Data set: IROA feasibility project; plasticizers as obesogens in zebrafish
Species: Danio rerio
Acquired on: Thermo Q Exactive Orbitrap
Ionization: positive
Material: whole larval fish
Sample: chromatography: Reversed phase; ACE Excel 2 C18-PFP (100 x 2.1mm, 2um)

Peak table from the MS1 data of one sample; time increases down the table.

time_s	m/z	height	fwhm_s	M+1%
9	87.044	6.3e4	17	-
10	94.005	2.5e5	16	-
10	161.969	1.1e5	23	-
10	101.059	6.8e4	22	-
10	113.034	6.1e4	25	-
10	74.060	3.0e5	23	5
10	96.002	8.8e4	14	-
11	114.971	6.9e4	30	-
12	148.039	6.8e4	29	-
12	115.075	6.2e4	23	-
14	88.039	1.1e5	25	-
15	114.055	5.8e4	30	-
15	100.039	1.2e5	32	-
16	119.081	1.6e5	26	-
17	177.980	5.3e4	23	-
17	130.050	3.8e4	25	-
17	129.963	4.3e4	25	-
19	120.077	7.8e4	26	-
20	127.967	6.6e4	25	-
20	118.050	4.6e4	29	-
24	141.072	3.6e4	24	-
26	160.973	3.8e4	26	-
27	157.973	8.1e4	26	-
27	79.520	7.2e4	21	-
32	83.022	2.7e5	24	-
32	98.984	2.2e5	30	-
32	140.982	4.9e4	25	-
33	141.978	7.7e4	27	-
33	121.072	4.2e4	25	-
33	166.029	8.5e4	2	-
33	193.989	8.0e4	30	-
33	204.028	3.9e4	4	-
33	97.008	3.0e5	2	-
33	198.001	1.8e5	2	-
33	161.050	1.5e5	3	-
33	138.034	1.2e5	2	-
33	174.984	1.2e5	2	-
33	172.018	1.0e5	2	-
33	184.969	9.6e4	2	-
33	106.008	8.4e4	2	-
33	201.992	7.1e4	2	-
33	116.966	5.9e4	21	-
33	134.003	5.8e4	2	-
33	124.019	5.0e4	2	-
33	149.014	4.5e4	2	-
33	119.040	4.3e4	2	-
34	134.987	2.4e5	2	-
34	152.997	1.2e5	2	-
34	199.029	8.7e4	2	-
34	88.981	6.3e4	2	-
34	171.034	5.9e4	2	-
34	116.976	8.5e4	2	-
34	82.022	2.3e5	1	-
34	223.963	4.1e4	3	-
34	198.209	3.8e4	4	-
35	93.024	1.2e5	1	-
35	140.961	9.7e4	3	-
35	224.955	7.1e4	2	-
35	113.470	6.1e4	2	-
35	72.028	5.3e4	2	-
35	147.989	2.6e5	2	-
35	142.035	2.0e5	2	-
35	215.993	1.9e5	2	13
35	172.009	1.7e5	3	-
35	122.476	1.5e5	2	-
35	147.025	1.5e5	3	-
35	173.030	1.2e5	3	-
35	170.041	1.2e5	2	-
35	132.489	1.0e5	2	-
35	179.990	1.0e5	3	-
35	104.030	9.6e4	3	-
35	128.520	9.0e4	1	-
35	106.963	8.3e4	1	-
35	92.040	7.6e4	2	-
35	102.532	7.5e4	2	-
35	260.010	7.4e4	2	-
35	80.988	7.2e4	2	-
35	328.896	7.2e4	2	-
35	89.021	5.9e4	1	-
35	281.943	5.0e4	1	-
35	233.966	3.1e5	2	-
35	97.029	3.1e5	4	-
35	169.976	2.9e5	3	-
35	187.986	2.7e5	4	-
35	218.984	2.6e5	2	-
35	114.987	2.5e5	2	-
35	88.521	2.4e5	3	-
35	133.983	2.3e5	2	-
35	134.992	2.2e5	2	-
35	84.011	2.2e5	2	9
35	94.546	2.2e5	2	-
35	88.990	2.1e5	2	-
35	108.536	2.1e5	3	-
35	169.960	2.1e5	3	-
35	231.970	1.9e5	2	-
35	92.541	1.8e5	2	-
35	72.009	1.8e5	2	-
35	89.545	1.7e5	2	-
35	195.025	1.6e5	3	-
35	146.508	1.6e5	2	-
35	123.483	1.5e5	2	-
35	74.032	1.5e5	2	-
35	210.950	1.5e5	2	-
35	208.954	1.4e5	2	-
35	200.972	1.4e5	2	-
35	101.025	1.3e5	2	-
35	79.516	1.3e5	2	-
35	91.528	1.3e5	1	-
35	279.910	1.2e5	2	-
35	133.976	1.2e5	1	-
35	126.998	1.2e5	3	-
35	207.985	1.2e5	4	-
35	93.016	1.2e5	2	-
35	104.523	1.2e5	1	-
35	106.539	1.2e5	3	-
35	105.963	1.1e5	2	-
35	190.002	1.0e5	3	-
35	187.056	1.0e5	2	-
35	98.471	9.8e4	2	-
35	149.023	9.8e4	3	-
35	118.035	9.8e4	2	-
35	114.497	9.4e4	2	-
35	165.051	9.1e4	3	-
35	136.931	8.8e4	3	-
35	235.962	8.7e4	1	-
35	124.978	8.3e4	1	-
35	265.014	8.1e4	2	30
35	224.989	7.5e4	1	-
35	261.005	7.1e4	1	-
35	118.484	6.7e4	2	-
35	80.034	6.6e4	2	-
35	107.960	3.6e4	3	-
35	127.002	3.0e5	2	-
35	97.991	2.9e5	2	-
35	95.044	2.8e5	2	-
35	123.040	2.7e5	3	-
35	84.038	2.6e5	1	-
35	234.961	2.5e5	2	-
35	74.531	2.3e5	2	-
35	211.002	2.0e5	3	-
35	71.029	1.9e5	3	-
35	99.003	1.8e5	2	-
35	86.026	1.7e5	2	-
35	147.516	1.6e5	2	-
35	124.500	1.6e5	2	-
35	131.481	1.5e5	2	-
35	155.030	1.5e5	2	-
35	273.955	1.4e5	2	-
35	92.024	1.3e5	2	-
35	92.043	1.2e5	1	-
35	70.979	1.2e5	2	-
35	102.518	1.1e5	4	-
35	136.509	1.1e5	2	-
35	100.529	1.1e5	3	-
35	163.045	1.1e5	2	-
35	96.526	1.0e5	3	-
35	203.034	1.0e5	3	-
35	141.006	8.7e4	2	-
35	219.985	8.5e4	2	-
35	138.986	8.2e4	25	-
35	139.497	8.2e4	2	-
35	130.492	7.4e4	2	-
35	140.029	7.3e4	1	-
35	127.504	7.2e4	1	-
35	271.916	6.9e4	2	-
35	114.478	6.5e4	2	-
35	106.489	6.1e4	1	-
35	145.491	5.9e4	1	-
35	139.018	5.9e4	1	-
35	73.027	5.7e4	1	-
35	117.983	5.1e4	1	-
35	88.525	3.0e5	3	-
35	223.989	2.2e5	2	-
35	94.521	2.1e5	2	-
35	80.016	1.7e5	2	-
35	126.984	1.5e5	2	-
35	151.994	1.5e5	3	-
35	171.959	1.4e5	2	-
35	139.527	1.2e5	2	-
35	130.997	1.2e5	2	-
35	171.006	1.1e5	2	-
35	192.939	1.0e5	2	-
35	115.495	9.0e4	2	-
35	182.902	9.0e4	2	-
35	117.997	8.7e4	1	-
35	220.981	8.2e4	2	-
35	93.513	7.3e4	2	-
35	140.486	7.2e4	1	-
35	170.029	6.7e4	1	-
35	71.011	6.4e4	1	-
35	215.982	6.4e4	3	-
35	95.031	6.3e4	3	-
35	205.971	5.7e4	1	-
35	263.932	4.9e4	2	-
35	181.987	3.7e4	3	-
36	154.497	1.8e5	2	-
36	114.004	1.3e5	3	-
36	140.002	1.3e5	2	-
36	117.990	9.1e4	3	-
36	123.014	8.6e4	2	-
36	250.938	8.0e4	2	-
36	259.974	7.9e4	2	-
36	344.875	7.1e4	1	-
36	70.511	6.0e4	2	-
36	123.008	5.8e4	2	-
36	155.513	5.5e4	2	-
36	260.924	5.4e4	2	-
36	103.526	5.3e4	3	-
36	199.927	4.9e4	2	-
36	163.004	4.2e4	2	-
36	177.957	2.3e5	4	-
36	88.953	1.4e5	2	-
36	137.007	9.5e4	2	-
36	274.949	4.8e4	2	-
36	80.993	4.4e4	2	-
36	93.024	1.2e5	1	-
36	186.019	6.6e4	3	-
36	251.929	4.4e4	3	-
36	200.995	3.8e4	2	-
36	72.081	2.4e5	1	-
36	195.967	1.3e5	4	-
36	119.001	1.2e5	4	-
36	100.932	3.8e4	3	-
36	89.465	3.8e4	1	-
36	154.941	8.6e4	4	-
36	107.476	3.9e4	2	-
36	109.034	3.6e4	3	-
37	98.984	1.6e5	2	-
37	117.576	6.0e4	2	-
38	201.993	1.9e5	2	-
38	115.086	1.3e5	2	-
38	84.081	1.2e5	3	-
38	173.997	5.6e4	2	-
38	124.015	4.7e4	3	-
38	129.102	1.1e5	3	-
38	231.065	8.5e4	2	-
38	148.110	8.5e4	2	-
38	124.037	6.7e4	4	-
38	253.047	4.8e4	2	-
38	282.905	4.0e4	2	-
38	155.079	1.2e5	2	-
38	204.957	7.9e4	2	-
38	193.974	5.2e4	3	-
38	193.131	5.0e4	3	-
38	272.944	5.0e4	2	-
38	200.959	3.7e4	2	-
38	170.957	1.9e5	3	-
38	259.064	1.9e5	2	7
38	134.966	1.8e5	2	-
38	327.051	1.8e5	2	13
38	80.948	1.1e5	2	-
38	424.895	1.0e5	2	-
38	177.061	7.5e4	2	-
38	492.884	5.9e4	2	-
38	395.037	5.5e4	2	-
38	218.920	5.3e4	2	-
38	196.961	4.6e4	2	-
38	96.042	4.4e4	3	-
39	156.948	1.8e5	2	-
39	566.887	1.6e5	2	9
39	356.908	1.5e5	2	-
39	216.922	1.4e5	2	-
39	164.930	1.0e5	3	-
39	702.862	9.6e4	1	-
39	634.872	9.3e4	2	-
39	514.876	8.9e4	1	-
39	207.051	8.9e4	2	-
39	105.042	5.8e4	2	-
39	372.883	5.6e4	2	-
39	770.852	5.4e4	1	-
39	343.024	5.4e4	1	-
39	185.068	5.0e4	2	-
39	463.025	4.8e4	2	-
39	440.870	4.8e4	2	-
39	838.834	4.7e4	1	-
39	118.972	4.5e4	2	-
39	531.014	4.1e4	2	-
39	160.968	4.0e4	1	-
39	210.977	3.9e4	1	-
39	275.037	3.8e4	1	-
39	498.901	2.4e5	2	9
39	446.885	2.3e5	2	9
39	304.895	1.5e5	2	-
39	190.911	1.5e5	2	-
39	236.907	9.6e4	2	-
39	394.873	8.8e4	1	-
39	124.923	8.3e4	2	-
39	582.861	7.3e4	2	-
39	326.886	7.2e4	2	-
39	650.848	6.9e4	1	-
39	108.949	6.7e4	2	-
39	462.860	6.0e4	2	-
39	232.896	5.4e4	2	-
39	718.836	5.3e4	1	-
39	260.897	4.0e4	2	-
39	79.990	3.7e4	1	-
39	274.873	3.6e4	1	-
39	168.077	6.1e4	3	-
39	172.922	3.9e4	2	-
39	200.041	3.1e5	2	-
39	164.920	1.6e5	1	-
39	216.014	8.0e4	2	-
39	268.027	7.1e4	1	-
39	194.032	5.5e4	2	-
39	336.013	4.9e4	1	-
39	96.922	3.7e4	2	-
40	142.938	2.6e5	2	-
40	124.584	8.4e4	2	-
40	131.081	7.0e4	5	-
40	115.579	6.8e4	2	-
40	180.894	4.8e4	1	-
40	150.014	2.1e5	2	-
40	277.077	1.3e5	1	-
40	219.082	1.1e5	1	-
40	120.003	9.4e4	1	-
40	239.069	7.0e4	2	-
40	235.057	6.7e4	1	-
40	231.072	5.5e4	1	-
40	352.908	4.2e4	2	-
40	213.074	2.7e5	1	-
40	142.948	1.9e5	4	-
40	274.931	1.3e5	2	-
40	224.057	8.6e4	1	-
40	164.008	4.6e4	2	-
40	158.922	4.1e4	2	-
40	86.065	2.3e5	1	-
40	133.544	1.5e5	2	-
40	196.954	1.1e5	2	-
40	395.190	1.0e5	2	-
40	152.057	7.9e4	2	-
40	175.471	7.1e4	2	-
40	283.018	7.0e4	2	-
40	153.555	5.4e4	2	-
40	134.561	4.9e4	2	-
41	142.026	2.9e5	2	-
41	128.032	2.6e5	2	-
41	206.082	2.3e5	2	17
41	145.487	2.2e5	2	-
41	171.025	2.1e5	1	-
41	129.576	1.8e5	2	-
41	182.533	1.5e5	1	-
41	136.482	1.2e5	2	-
41	150.536	1.1e5	2	-
41	143.051	8.7e4	2	-
41	151.052	8.5e4	2	-
41	162.043	8.3e4	2	-
41	157.074	8.1e4	3	-
41	287.032	8.0e4	2	-
41	147.989	7.7e4	2	-
41	200.013	7.1e4	2	-
41	172.952	6.9e4	1	-
41	156.995	5.8e4	2	-
41	262.139	5.6e4	2	-
41	220.130	4.8e4	2	-
41	373.208	4.5e4	1	-
41	334.897	4.4e4	2	-
41	286.025	3.8e4	2	-
41	122.036	3.7e4	2	-
41	205.578	3.6e4	2	-
41	89.053	3.6e4	2	-
41	161.128	2.3e5	2	9
41	271.059	2.2e5	2	8
41	203.129	1.6e5	2	-
41	151.087	1.5e5	2	-
41	113.054	1.3e5	2	-
41	131.064	1.3e5	2	-
41	70.065	1.2e5	2	-
41	193.929	9.9e4	2	-
41	186.101	9.5e4	2	-
41	104.075	7.4e4	2	-
41	138.582	5.8e4	2	-
41	218.984	5.7e4	2	-
41	145.097	5.4e4	2	-
41	180.030	5.3e4	1	-
41	158.092	5.1e4	2	-
41	258.924	4.7e4	2	-
41	107.493	4.5e4	2	-
41	184.969	4.1e4	2	-
41	112.006	4.0e4	4	-
41	176.980	3.8e4	2	-
41	236.938	3.8e4	2	-
41	198.000	3.7e4	2	-
41	197.988	2.5e5	2	-
41	193.081	2.1e5	2	-
41	154.941	1.9e5	3	-
41	294.905	1.9e5	2	-
41	136.931	1.6e5	2	-
41	261.037	1.1e5	3	-
41	269.976	1.0e5	2	-
41	257.124	9.2e4	2	-
41	236.927	8.9e4	2	-
41	323.032	8.6e4	2	-
41	128.006	8.4e4	2	-
41	87.055	7.2e4	2	-
41	217.959	7.0e4	2	-
41	130.098	6.2e4	2	-
41	109.029	6.0e4	4	-
41	200.947	5.8e4	3	-
41	284.078	5.3e4	1	-
41	140.010	4.9e4	2	-
